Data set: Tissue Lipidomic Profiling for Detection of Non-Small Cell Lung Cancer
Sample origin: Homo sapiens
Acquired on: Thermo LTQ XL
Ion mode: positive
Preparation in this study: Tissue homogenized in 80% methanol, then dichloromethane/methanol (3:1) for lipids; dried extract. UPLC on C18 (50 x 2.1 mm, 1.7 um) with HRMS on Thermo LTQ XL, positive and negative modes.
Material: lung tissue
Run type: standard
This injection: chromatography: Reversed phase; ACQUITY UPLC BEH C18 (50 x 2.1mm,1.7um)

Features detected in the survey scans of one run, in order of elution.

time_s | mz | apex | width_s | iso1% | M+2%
453 | 266.0134 | 8.5e4 | 6 | - | -
454 | 130.0864 | 1.3e5 | 186 | - | -
454 | 168.1019 | 1.1e5 | 38 | - | -
454 | 138.0662 | 9.6e4 | 18 | - | -
454 | 111.0921 | 9.4e4 | 20 | - | -
455 | 643.5383 | 2.7e5 | 16 | 45 | -
455 | 246.1013 | 1.2e5 | 76 | - | -
455 | 443.0356 | 1.1e5 | 9 | - | -
455 | 242.2841 | 1.1e5 | 14 | - | -
455 | 266.1517 | 1.1e5 | 13 | - | -
455 | 313.3656 | 7.8e4 | 8 | - | -
456 | 435.3273 | 1.2e5 | 28 | - | -
456 | 259.0393 | 1.1e5 | 20 | - | -
456 | 751.5575 | 8.3e4 | 12 | - | -
457 | 170.0662 | 1.5e5 | 561 | - | -
459 | 180.0867 | 1.5e5 | 119 | - | -
459 | 527.1588 | 1.5e5 | 35 | - | -
459 | 284.2278 | 1.4e5 | 229 | - | -
459 | 338.3630 | 1.1e5 | 13 | - | -
459 | 146.0812 | 9.8e4 | 7 | - | -
459 | 661.5383 | 9.6e4 | 5 | - | -
459 | 128.0707 | 9.4e4 | 21 | - | -
459 | 172.1695 | 9.2e4 | 13 | - | -
459 | 571.1430 | 8.8e4 | 13 | - | -
459 | 294.2428 | 8.1e4 | 8 | - | -
460 | 722.6481 | 3.7e5 | 156 | - | -
460 | 306.3002 | 1.3e5 | 76 | - | -
460 | 449.0578 | 1.1e5 | 16 | - | -
460 | 127.0392 | 1.0e5 | 16 | - | -
460 | 156.1384 | 1.0e5 | 12 | - | -
460 | 291.2723 | 8.9e4 | 11 | - | -
461 | 745.6422 | 1.8e5 | 145 | - | -
461 | 113.0600 | 1.3e5 | 387 | - | -
461 | 253.0499 | 8.9e4 | 6 | - | -
462 | 452.4826 | 3.7e5 | 11 | 47 | -
462 | 592.8738 | 1.6e5 | 35 | - | -
462 | 266.1233 | 1.2e5 | 65 | - | -
462 | 520.3330 | 1.2e5 | 13 | - | -
462 | 153.1023 | 9.6e4 | 19 | - | -
462 | 133.0972 | 9.1e4 | 9 | - | -
